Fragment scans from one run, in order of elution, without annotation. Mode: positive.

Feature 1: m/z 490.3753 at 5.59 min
490.3761(100); 85.0284(12); 357.2805(8); 488.2480(4); 193.1231(3)
471.2405(3); 472.3108(3); 339.2500(3); 135.1191(3); 330.2094(3)
144.1071(3); 487.2465(3); 99.0788(3); 437.2785(3); 131.0860(3)
237.1437(3); 269.1766(3); 488.3183(3); 245.2303(2); 431.2961(2)
453.2532(2); 455.2688(2)

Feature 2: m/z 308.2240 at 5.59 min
308.2249(100); 290.2131(45); 247.2477(34); 265.2501(33); 263.2405(27)
289.1829(26); 293.2160(24); 291.1977(22); 139.1192(21); 167.1425(20)
95.0879(18); 81.0700(17); 191.1406(17); 135.1175(16); 202.1092(14)
131.0820(13); 159.0062(12); 280.1552(12); 121.1023(12); 237.1065(12)
306.1705(11); 245.1897(11)

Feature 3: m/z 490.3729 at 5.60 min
490.3757(100); 85.0282(11); 339.2553(7); 392.3226(6); 488.2821(5)
488.2716(5); 357.2898(4); 475.3000(3); 187.1508(3); 283.1908(3)
472.2613(3); 261.1963(3); 297.2175(3); 487.3053(3); 257.1534(3)
195.1412(3); 145.1077(3); 474.2557(3); 123.0794(3); 487.2444(3)
470.2978(3); 120.0843(2)

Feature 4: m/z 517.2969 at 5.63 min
517.2939(100); 515.2897(20); 499.2863(16); 321.2418(13); 414.2634(12)
481.2732(11); 171.1062(8); 396.2582(7); 289.1224(7); 123.1164(7)
501.8273(7); 233.1532(7); 125.0633(6); 503.2852(6); 342.2232(6)
213.1490(6); 139.0785(6); 119.0850(6); 186.0938(6); 240.1192(6)
514.3018(6); 133.1009(5)

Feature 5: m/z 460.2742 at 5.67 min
460.2749(100); 321.2470(34); 290.2136(18); 442.2658(17); 201.1539(14)
232.1035(13); 162.1179(12); 458.3540(11); 458.2570(11); 139.1117(11)
240.1098(10); 339.2556(10); 135.1198(8); 204.1066(8); 151.0779(7)
275.2017(7); 193.1245(7); 322.2502(7); 93.0703(7); 291.2095(7)
121.1026(7); 340.2574(7)

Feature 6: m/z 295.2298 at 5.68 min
277.2188(100); 278.2159(40); 295.2283(38); 279.2304(29); 293.2142(26)
83.0863(24); 262.0827(19); 149.0962(17); 176.1470(16); 135.1177(16)
149.1327(16); 143.0881(15); 111.0835(14); 117.0686(14); 137.0969(14)
133.1004(14); 134.1032(14); 145.1061(14); 147.0434(14); 157.0934(14)
171.1395(14); 195.1764(14)

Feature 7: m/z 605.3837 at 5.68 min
605.3814(100); 603.3723(31); 602.3254(7); 122.0275(6); 144.1057(5)
246.1534(5); 121.1034(5); 309.2120(4); 125.0950(4); 293.2163(4)
297.1730(4); 587.2608(4); 193.1614(4); 454.2254(4); 193.1233(4)
267.1935(4); 162.0225(4); 147.1192(3); 189.1166(3); 587.3533(3)
120.0818(3); 185.1613(3)

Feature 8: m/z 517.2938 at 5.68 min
517.2932(100); 414.2718(15); 515.2872(11); 396.2584(9); 477.1812(7)
515.3466(6); 499.3015(6); 321.2450(6); 133.1074(6); 170.1016(6)
232.1392(6); 250.1557(5); 125.1019(5); 225.1339(5); 495.2014(5)
514.2625(5); 338.2674(5); 481.2745(5); 207.1787(5); 385.1832(5)
109.1033(5); 263.1429(5)

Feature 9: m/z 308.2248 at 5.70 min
308.2231(100); 290.2158(30); 291.1997(25); 275.2014(21); 180.1423(19)
265.2460(19); 262.2145(17); 99.0817(16); 135.1160(16); 293.2067(14)
263.2383(11); 135.0847(11); 245.2323(11); 133.0984(11); 245.1985(10)
239.1791(10); 290.1740(9); 188.0807(9); 123.1169(8); 163.1053(8)
159.1151(8); 179.1865(8)

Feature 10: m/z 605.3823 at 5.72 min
603.3696(100); 605.3813(82); 130.0518(8); 279.2372(7); 164.0373(7)
569.3372(7); 586.3427(5); 122.0290(5); 381.2620(5); 131.0866(5)
127.1125(4); 85.0301(4); 568.3249(4); 602.3870(4); 293.2173(4)

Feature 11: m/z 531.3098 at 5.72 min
531.3094(100); 415.3241(27); 193.1239(25); 309.2044(22); 197.0809(20)
529.2519(17); 397.3134(15); 85.0290(13); 529.2872(12); 207.1781(10)
223.1666(9); 529.3489(9); 417.2234(8); 493.3144(8); 221.1578(7)
183.1163(7); 512.2638(7); 516.2983(7); 398.3195(7); 528.2654(7)
145.1001(7); 255.1596(7)

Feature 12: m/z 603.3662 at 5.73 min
603.3685(100); 279.2321(8); 601.3535(6); 600.3533(5); 601.3289(5)
295.2243(5); 219.1412(5); 565.3652(4); 122.0297(4); 293.2126(4)
211.1239(3); 381.2612(3); 311.2222(3); 587.3477(3); 294.1353(3)
583.3560(3); 139.1125(3); 277.2259(3); 177.1312(3); 164.0389(3)
585.3605(3); 600.2872(3)

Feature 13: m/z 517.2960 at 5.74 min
517.2957(100); 203.0506(30); 396.2518(21); 323.2024(17); 514.2944(17)
501.3165(17); 121.1016(16); 135.1182(16); 515.2878(15); 293.2083(14)
499.3089(14); 240.1099(13); 285.1300(13); 291.1865(12); 496.2857(12)
126.0231(12); 162.0237(12); 203.1443(12); 135.0831(12); 227.1324(11)
277.2190(11); 321.2420(11)

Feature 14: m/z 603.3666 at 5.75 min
603.3685(100); 277.2231(10); 587.3446(10); 601.3755(9); 293.2115(9)
568.3303(9); 239.1657(9); 601.3197(8); 265.1820(8); 193.1261(8)
162.0251(8); 279.2334(7); 340.2005(7); 85.0285(7); 144.0995(7)
221.1535(7); 171.1134(7); 365.2630(7); 584.3212(6); 235.1431(6)
295.2323(6); 323.2533(6)

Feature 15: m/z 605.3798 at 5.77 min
605.3809(100); 603.3687(70); 381.2636(8); 602.3542(8); 584.3839(7)
162.0220(7); 603.2802(7); 276.1286(7); 85.0271(7); 505.3243(6)
135.1190(6); 295.2344(6); 293.2138(6); 169.1250(5); 193.1252(5)
586.3359(5); 221.1604(5); 433.3300(5); 447.2507(5); 130.0492(5)
252.1010(5); 461.3244(5)

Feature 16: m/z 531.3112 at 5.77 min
531.3086(100); 239.1667(24); 415.3205(24); 528.3683(23); 495.3388(20)
529.2769(19); 237.1507(19); 309.2064(18); 529.3292(17); 226.1500(17)
241.1839(17); 217.1228(13); 333.2066(13); 475.2966(13); 213.1451(13)
477.3176(13); 262.1510(12); 421.3056(12); 135.1156(12); 513.2765(11)
328.1519(11); 512.2416(11)

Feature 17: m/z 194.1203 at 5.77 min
194.1225(100); 135.0469(24); 107.0527(11); 164.9781(7)

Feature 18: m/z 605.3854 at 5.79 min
603.3676(100); 605.3784(49); 433.3294(11); 239.1669(6); 415.3218(6)
279.2349(6); 164.0397(6); 293.2104(5); 127.1137(4); 602.3227(4)
144.1066(4); 246.1557(4)

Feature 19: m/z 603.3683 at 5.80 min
603.3685(100); 381.2614(4); 600.3374(4); 601.3318(3); 130.0529(3)
144.1039(3); 131.0859(3); 293.2141(2); 433.3350(2); 279.2379(2)
276.1280(2); 121.1005(2); 275.2066(2); 601.3845(2); 309.2219(2)
159.1195(2); 229.1252(2); 126.0195(2); 246.1487(2); 267.1995(2)
95.0864(2); 193.1267(2)

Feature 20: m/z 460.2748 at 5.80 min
460.2729(100); 321.2451(71); 442.2695(46); 379.2473(44); 201.1543(40)
322.2504(36); 361.2403(33); 339.2499(29); 323.2602(28); 275.2022(28)
155.1059(26); 458.3504(25); 107.0854(24); 201.1096(23); 443.2622(23)
444.2785(23); 293.2072(21); 123.0288(19); 125.1000(19); 133.1010(17)
173.0974(17); 85.0287(17)

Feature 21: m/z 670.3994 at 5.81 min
480.2785(100); 126.0224(53); 498.2916(45); 462.2693(33); 481.2831(31)
337.2532(26); 463.2708(18); 319.2455(17); 355.2646(15); 652.3828(11)
151.1130(11); 482.2843(11); 209.1356(10); 208.0659(9); 277.2176(8)
668.4160(8); 667.3740(8); 293.2091(7); 145.1041(6); 499.2815(6)
133.1035(6); 280.1245(6)

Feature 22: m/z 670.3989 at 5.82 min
480.2800(100); 126.0229(46); 462.2694(36); 498.2886(35); 481.2818(33)
670.4019(20); 337.2558(18); 355.2661(16); 652.3864(9); 463.2686(8)
356.2659(7); 213.1667(6); 199.1484(6); 499.2881(6); 667.4007(6)
653.3931(6); 668.4479(5); 319.2444(5); 482.2868(5); 295.2422(5)
667.4316(5); 209.1346(5)

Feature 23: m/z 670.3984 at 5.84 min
480.2779(100); 126.0230(54); 462.2732(43); 670.4069(27); 481.2848(27)
498.2913(27); 355.2634(22); 337.2561(16); 159.1185(13); 463.2697(11)
293.2169(11); 482.2847(10); 667.4402(10); 340.1935(10); 653.3568(10)
338.2597(9); 500.2983(8); 121.1034(8); 667.3723(8); 668.3598(8)
208.0673(7); 215.1821(7)

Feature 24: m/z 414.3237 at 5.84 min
414.3237(100); 85.0281(24); 217.1978(5); 397.3086(5); 412.3015(4)
81.0713(3); 175.1498(3); 121.0656(2); 126.1030(2); 135.1181(2)
144.1024(2); 83.0855(2); 200.1698(2); 123.0815(2); 235.2138(2)
343.8846(2); 383.1885(2); 109.0622(2); 145.1093(2); 320.2267(2)
381.2768(2); 286.1963(2)

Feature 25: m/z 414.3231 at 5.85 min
414.3218(100); 85.0280(20); 412.3019(9); 144.1028(4); 217.1986(3)
161.1362(3); 81.0700(3); 397.3228(2); 147.1183(2); 123.0752(2)
412.2187(2); 125.0956(2); 370.1736(2); 237.2203(2); 151.1493(2)
165.1319(2); 203.1797(1); 107.0916(1); 247.1312(1); 357.2754(1)
349.1743(1); 178.1224(1)

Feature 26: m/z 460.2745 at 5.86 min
321.2441(100); 442.2606(81); 279.2370(64); 95.0866(59); 339.2564(57)
201.1506(54); 293.2192(46); 239.1610(42); 458.2352(40); 217.1464(38)
443.2750(38); 146.0292(37); 147.1166(35); 238.1616(35); 458.2758(35)
193.1267(35); 244.1392(34); 228.1052(34); 121.0644(33); 263.2196(33)
147.0315(32); 199.1581(31)

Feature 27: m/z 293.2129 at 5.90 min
293.2092(100); 277.2219(39); 151.1090(23); 259.2238(20); 203.0701(17)
275.2101(17); 163.1290(16); 220.0780(15); 95.0344(15); 196.1219(15)
173.1000(13); 190.0840(13); 85.0656(13); 205.0816(13); 209.0929(13)
282.2012(12); 131.0837(12); 164.1184(12); 126.0236(12); 201.1267(12)
159.1196(11); 208.1441(11)

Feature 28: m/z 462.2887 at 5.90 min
462.2896(100); 460.2764(38); 444.2794(36); 277.2146(29); 442.2667(23)
321.2418(17); 125.0980(15); 228.1082(14); 459.3529(13); 201.1483(13)
426.2825(12); 323.2582(12); 217.1451(11); 201.1265(10); 153.0938(10)
237.1508(10); 293.2108(9); 146.0306(9); 344.1924(9); 145.1045(9)
460.3980(9); 398.2384(8)

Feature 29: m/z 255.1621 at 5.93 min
227.1306(100); 255.1632(39); 163.1157(22); 121.1031(21); 188.8964(17)
228.1237(14); 209.1195(13); 249.1145(13); 135.1196(12); 177.0234(11)
195.1401(11); 99.0443(10); 130.0768(10); 145.1031(10); 183.1466(10)
95.0876(9); 123.1223(9); 239.0895(9); 139.0761(9); 243.1285(9)
119.0872(8); 209.2106(8)

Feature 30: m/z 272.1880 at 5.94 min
227.1296(100); 255.1615(80); 163.1152(25); 254.2486(25); 228.1293(22)
209.1255(16); 181.1232(12); 139.0739(10); 256.2597(9); 133.0540(9)
256.1682(8); 179.1058(8); 257.1503(8); 263.1422(7); 247.7249(7)
97.0652(7); 145.1023(7); 193.1283(7); 99.0404(6); 121.1020(6)
171.0683(6); 207.1415(6)

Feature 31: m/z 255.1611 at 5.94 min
227.1293(100); 163.1137(47); 209.1224(43); 255.1603(25); 239.1504(24)
228.1339(17); 135.1193(16); 221.1514(12); 164.1149(11); 207.1103(10)
109.1040(9); 121.1002(9); 176.1666(9); 153.0587(8); 79.0544(8)
113.1385(8); 129.0747(8); 157.1184(8); 191.1469(8); 157.1047(8)
164.0799(7); 145.1041(7)

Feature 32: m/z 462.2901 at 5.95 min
460.2705(100); 277.2174(72); 462.2896(72); 323.2592(70); 321.2430(50)
444.2816(33); 173.1190(25); 239.1669(21); 155.1083(19); 295.2280(17)
293.2088(16); 135.1211(16); 122.0279(15); 339.2560(14); 107.0868(13)
133.1044(13); 445.2763(13); 177.1293(12); 149.0986(11); 99.0813(11)
121.0993(11); 149.1333(11)

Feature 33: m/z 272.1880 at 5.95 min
227.1288(100); 255.1608(58); 254.2451(20); 209.1188(16); 145.1045(16)
256.1648(13); 163.1127(13); 111.0447(11); 210.1215(8); 255.2099(8)
222.0960(7); 255.1292(7); 253.1328(7); 239.1222(6); 149.0782(6)
188.0703(6); 139.0740(6); 145.0507(6); 215.0630(5); 256.2345(5)
147.0862(5); 181.1242(5)

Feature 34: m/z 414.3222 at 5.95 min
414.3226(100); 412.3087(37); 85.0285(15); 119.0874(11); 412.2077(7)
125.0965(7); 412.2406(6); 155.1422(6); 144.1058(6); 396.3218(6)
348.2209(5); 131.0923(5); 317.2280(5); 81.0676(5); 356.2197(5)
396.2151(4); 405.2738(4); 125.0656(4); 200.1664(4); 295.2248(4)
217.1963(4); 99.0451(4)

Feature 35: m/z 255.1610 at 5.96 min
227.1302(100); 209.1209(27); 255.1580(27); 135.1176(16); 93.0684(12)
181.1267(12); 219.1420(12); 163.1101(12); 195.1394(12); 135.0855(10)
191.1417(10); 172.0816(9); 209.0967(9); 119.0849(8); 228.1317(8)
251.1236(8); 114.1296(8); 181.0359(8); 237.2260(8); 143.0824(7)
214.1204(7); 201.1106(7)

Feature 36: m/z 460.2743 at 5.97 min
460.2767(100); 321.2415(71); 323.2575(63); 458.3510(56); 458.2575(45)
277.2183(42); 155.1105(41); 339.2594(35); 444.2740(29); 81.0697(27)
426.2641(27); 279.2326(25); 151.1171(25); 293.2125(25); 442.2628(24)
122.0283(24); 295.2274(20); 262.1519(19); 205.1301(18); 445.2832(18)
161.1330(18); 83.0823(17)

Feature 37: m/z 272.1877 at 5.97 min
255.1638(100); 227.1281(98); 163.1147(64); 135.1193(36); 256.1649(30)
254.2478(26); 103.0535(20); 237.1866(20); 250.1341(17); 86.0963(16)
95.0870(16); 215.0300(16); 208.1271(16); 164.1114(15); 145.1014(15)
121.1037(14); 189.1646(14); 228.0975(14); 228.1295(14); 261.0810(12)
181.1200(12); 190.1313(12)

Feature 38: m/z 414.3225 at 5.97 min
414.3256(100); 412.3019(31); 85.0277(26); 412.2149(15); 147.1204(8)
123.1157(8); 109.1004(7); 161.1387(7); 173.1209(7); 84.0832(7)
277.2169(7); 281.2408(6); 184.0851(6); 224.1469(6); 397.3102(6)
227.1296(6); 156.1123(6); 205.2004(6); 394.2306(6); 337.2357(6)
394.2635(6); 395.2441(6)

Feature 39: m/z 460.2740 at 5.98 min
460.2749(100); 321.2435(70); 323.2626(56); 277.2192(33); 444.2789(29)
458.3494(28); 146.0304(21); 293.2139(21); 239.1640(19); 201.1520(18)
458.2592(17); 244.1395(16); 458.3107(15); 165.1303(15); 278.2207(14)
151.1143(13); 155.1087(13); 322.2457(12); 173.1201(12); 442.2666(11)
426.2643(10); 321.1781(10)

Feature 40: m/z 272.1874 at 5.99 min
163.1118(100); 255.1612(72); 263.1287(56); 254.2580(53); 255.1165(50)
249.0826(47); 256.2685(47); 97.1015(44); 227.1252(42); 112.0263(41)
95.0853(38); 256.1688(38); 272.1882(38); 257.1758(37); 196.0939(33)
164.1126(32); 227.1947(32); 100.0698(31); 97.0268(29); 107.0880(29)
173.1337(29); 121.0645(28)

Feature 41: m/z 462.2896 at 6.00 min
460.2741(100); 321.2447(67); 323.2636(55); 146.0286(43); 277.2179(43)
173.1215(37); 201.1505(34); 239.1652(23); 339.2551(22); 322.2450(19)
122.0226(18); 151.1119(17); 293.2040(17); 155.1081(16); 121.1035(16)
324.2630(15); 341.2552(15); 99.0819(14); 426.2739(13); 139.1157(12)
237.1526(12); 137.1283(12)

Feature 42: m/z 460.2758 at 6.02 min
460.2744(100); 321.2435(54); 146.0276(49); 323.2595(42); 277.2195(20)
457.3414(19); 444.2772(19); 440.2490(18); 295.2332(18); 125.0965(16)
275.2045(15); 293.2131(14); 339.2566(12); 239.1709(11); 143.0860(11)
193.1272(11); 135.0778(10); 322.2470(10); 161.1372(10); 129.0709(9)
458.3245(9); 155.1082(9)

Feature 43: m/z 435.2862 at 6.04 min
435.2827(100); 433.2816(48); 139.0548(35); 137.0466(26); 119.0924(26)
107.0842(20); 213.1625(20); 433.3344(19); 149.1421(18); 261.1432(17)
415.3248(16); 238.0751(15); 219.1172(14); 269.2350(13); 323.2116(13)
342.1543(13); 135.1171(12); 281.8024(12); 165.8794(12); 242.1324(12)
141.0898(11); 263.1700(11)

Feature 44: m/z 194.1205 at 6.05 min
194.1217(100); 151.0709(11); 109.1012(10); 141.0579(10); 151.0051(9)
120.0820(8); 182.0856(8); 140.1056(8); 159.1194(8); 126.9902(7)
153.1312(7); 190.8920(5)

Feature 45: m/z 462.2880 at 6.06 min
460.2661(100); 323.2596(96); 321.2436(89); 462.2940(59); 277.2190(39)
275.2007(28); 444.2735(26); 165.1310(23); 151.1145(23); 339.2504(21)
139.0750(20); 293.2104(20); 146.0287(20); 295.2253(20); 445.3399(19)
177.1290(19); 278.2255(19); 173.1200(19); 445.2534(18); 132.1018(18)
109.0986(18); 115.0396(17)

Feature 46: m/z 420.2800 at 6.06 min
420.2795(100); 235.2090(38); 281.2531(31); 217.1959(19); 402.2715(15)
151.1506(15); 418.2554(14); 122.0300(12); 189.1637(12); 297.2400(12)
126.0228(11); 143.0906(11); 277.2160(11); 218.2000(11); 181.1216(10)
178.0959(9); 217.1475(9); 400.2118(9); 400.2415(9); 193.1216(9)
275.2021(9); 282.2537(8)

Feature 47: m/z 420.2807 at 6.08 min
420.2775(100); 402.2638(34); 126.0239(22); 418.2550(21); 179.1465(21)
281.2429(16); 149.1367(14); 95.0876(13); 151.1105(13); 321.2475(13)
137.1323(12); 121.1027(12); 235.2059(11); 383.2445(11); 109.0651(11)
217.1969(10); 313.2206(10); 346.2403(10); 385.2519(10); 401.2233(10)
260.1586(10); 406.2324(10)

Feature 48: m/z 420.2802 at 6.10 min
420.2789(100); 418.2635(62); 81.0697(35); 281.2525(34); 402.2701(33)
163.1521(32); 217.1984(29); 122.0280(28); 90.0926(25); 121.0977(22)
339.2493(19); 375.2002(18); 400.2726(18); 369.2070(17); 263.2361(16)
235.2119(16); 308.7152(16); 402.2346(16); 203.1351(15); 259.1553(15)
277.2213(15); 290.3557(15)

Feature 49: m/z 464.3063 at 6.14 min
462.2867(100); 464.3051(65); 323.2621(47); 195.1418(45); 446.2863(33)
277.2117(31); 290.2127(29); 462.3603(28); 138.0369(25); 149.1307(24)
449.2546(23); 461.3438(23); 131.0862(21); 135.1195(21); 225.1531(19)
177.1308(19); 105.0696(18); 292.2254(18); 173.1330(18); 211.1395(18)
341.2639(18); 159.1195(17)

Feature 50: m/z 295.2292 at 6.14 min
277.2178(100); 295.2326(63); 99.0800(32); 189.1135(28); 259.2034(26)
293.2129(23); 81.0702(20); 151.1119(18); 163.1133(16); 279.2387(14)
136.1211(14); 147.1173(13); 179.1448(13); 119.0888(11); 278.2218(10)
200.1650(10); 165.1264(9); 242.2015(9); 149.1319(9); 185.1348(9)
286.1817(8); 113.0961(7)

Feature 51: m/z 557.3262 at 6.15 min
557.3236(100); 555.3491(19); 554.3541(17); 335.2209(14); 293.2108(12)
521.3587(11); 133.0627(10); 131.0885(10); 555.2686(10); 537.3415(9)
237.1505(9); 239.1679(9); 265.1854(9); 267.1991(9); 276.1131(8)
279.2385(8); 519.3365(7); 321.2475(7); 540.2896(7); 130.0865(7)
263.1482(7); 541.2977(7)

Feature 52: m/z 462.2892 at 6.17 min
462.2887(100); 321.2443(36); 323.2557(32); 460.2991(21); 460.2713(19)
239.1685(19); 241.1811(16); 444.2930(15); 175.1530(15); 179.0497(15)
275.2002(15); 445.3452(15); 455.7307(14); 146.0265(14); 149.1365(13)
195.1387(13); 446.2953(13); 221.1504(12); 460.3513(12); 139.1124(11)
151.1121(11); 95.0850(11)

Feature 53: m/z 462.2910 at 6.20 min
462.2914(100); 155.1076(35); 323.2629(19); 201.1527(17); 173.1185(17)
122.0302(14); 460.2837(13); 139.1136(13); 109.1035(12); 123.0820(11)
446.2917(11); 277.2274(9); 409.2578(9); 173.1405(8); 460.2229(8)
107.0870(8); 189.0948(8); 447.2942(8); 147.1205(7); 137.0992(7)
225.1128(7); 161.0978(7)

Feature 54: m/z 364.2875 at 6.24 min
364.2873(100); 318.2469(20); 336.2548(7); 362.2988(4); 192.1432(3)
85.0302(2); 319.2526(2); 329.2153(2); 359.7554(2); 237.1467(2)
124.1275(2); 191.0989(2); 348.2123(2); 244.1347(2); 347.2533(2)
173.0647(2); 353.1700(2); 111.0780(2); 344.1849(2); 362.2546(2)
113.1000(2); 125.0965(2)

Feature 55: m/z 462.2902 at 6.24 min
462.2959(100); 201.1493(24); 460.2934(24); 109.1018(23); 117.0702(20)
151.1102(16); 155.1086(16); 324.2628(15); 173.1175(14); 460.2510(14)
444.2805(14); 323.2578(14); 149.1319(13); 247.0928(13); 149.1013(12)
459.3022(12); 209.1392(12); 131.0880(11); 207.1419(11); 130.0890(11)
179.0825(11); 460.3549(11)

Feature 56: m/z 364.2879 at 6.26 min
364.2889(100); 318.2454(15); 336.2547(11); 362.3070(7); 122.0593(5)
139.1099(4); 319.2439(3); 349.3285(3); 337.2631(3); 121.1085(3)
136.0784(3); 347.2109(3); 208.0741(2); 312.1942(2); 83.0835(2)
85.0291(2); 216.1563(2); 328.2516(2); 123.0691(2); 133.1067(2)
192.1392(2); 285.1881(2)

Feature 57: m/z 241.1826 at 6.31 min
195.1384(100); 149.1345(64); 177.1270(39); 208.1261(27); 213.1532(22)
160.1240(20); 77.0405(18); 99.0841(17); 167.1413(16); 115.0162(15)
95.0829(15); 217.1335(14); 97.0673(12); 93.0690(12); 229.0770(12)
223.1615(12); 161.1366(11); 116.0660(11); 196.1487(11); 91.0524(10)
122.1079(10); 135.1202(10)

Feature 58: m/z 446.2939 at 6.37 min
446.2904(100); 444.2705(41); 179.1447(28); 161.1341(28); 307.2728(28)
230.1227(27); 122.0284(25); 173.1172(25); 225.1863(22); 318.2441(21)
88.0768(19); 155.1080(19); 346.1829(19); 91.0544(18); 431.2913(18)
295.2133(18); 203.1370(17); 223.1170(17); 269.1748(15); 133.1021(15)
221.1597(15); 444.1967(15)

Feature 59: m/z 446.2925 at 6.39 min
446.2952(100); 444.2800(78); 225.1909(43); 443.3612(42); 277.2218(40)
428.2884(37); 230.1263(35); 151.1496(33); 161.1339(33); 155.1051(32)
122.0247(28); 175.1250(28); 201.1543(27); 109.1018(24); 411.2975(24)
185.1214(23); 237.1698(23); 444.3589(23); 198.0910(23); 390.2270(22)
309.2852(22); 135.1198(21)

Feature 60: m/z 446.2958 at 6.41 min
446.2926(100); 122.0287(64); 225.1864(59); 443.3625(52); 277.2186(46)
444.2791(38); 409.2929(31); 141.0921(29); 88.0369(28); 119.0873(27)
91.0558(27); 270.1585(27); 161.1310(26); 217.1431(26); 323.2531(24)
429.2860(24); 429.3172(24); 444.3597(22); 95.0849(22); 151.1137(21)
336.2204(21); 426.2863(21)

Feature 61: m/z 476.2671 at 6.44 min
119.0867(100); 415.2115(90); 135.0807(60); 476.2642(50); 281.1415(23)
416.2175(23); 131.0875(16); 474.3323(14); 120.0853(13); 401.2155(12)
135.1170(12); 474.3882(10); 337.1791(10); 321.2503(10); 473.2855(10)
224.0666(10); 277.2148(10); 91.0525(9); 473.3586(9); 378.2005(9)
98.8774(9); 115.0768(8)

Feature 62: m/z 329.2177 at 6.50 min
295.2323(100); 311.2937(84); 149.1354(30); 153.1275(29); 93.0709(28)
121.1018(28); 265.2069(25); 311.2043(25); 119.0881(24); 309.1925(21)
285.1898(20); 278.2203(19); 275.2069(18); 312.2296(18); 135.1329(17)
293.2039(17); 184.1469(16); 230.1288(16); 112.1227(15); 216.1498(15)
277.2090(15); 209.1153(14)

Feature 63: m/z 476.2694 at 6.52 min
415.2144(100); 119.0881(68); 476.2696(49); 95.0853(22); 281.1392(22)
253.1466(20); 125.1020(18); 135.0784(17); 263.2117(17); 155.1097(16)
244.2346(16); 323.2262(16); 77.9718(15); 223.1766(15); 343.2860(15)
428.9572(15); 135.1178(14); 474.2837(14); 315.1841(14); 474.3163(13)
231.2111(13); 235.1595(13)

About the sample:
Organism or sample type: Mus musculus
Mass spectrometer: maXis
Preparation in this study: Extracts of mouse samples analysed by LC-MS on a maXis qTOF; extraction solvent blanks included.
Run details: model: MUP-uPA; genotype: Cd8a knockout
Study: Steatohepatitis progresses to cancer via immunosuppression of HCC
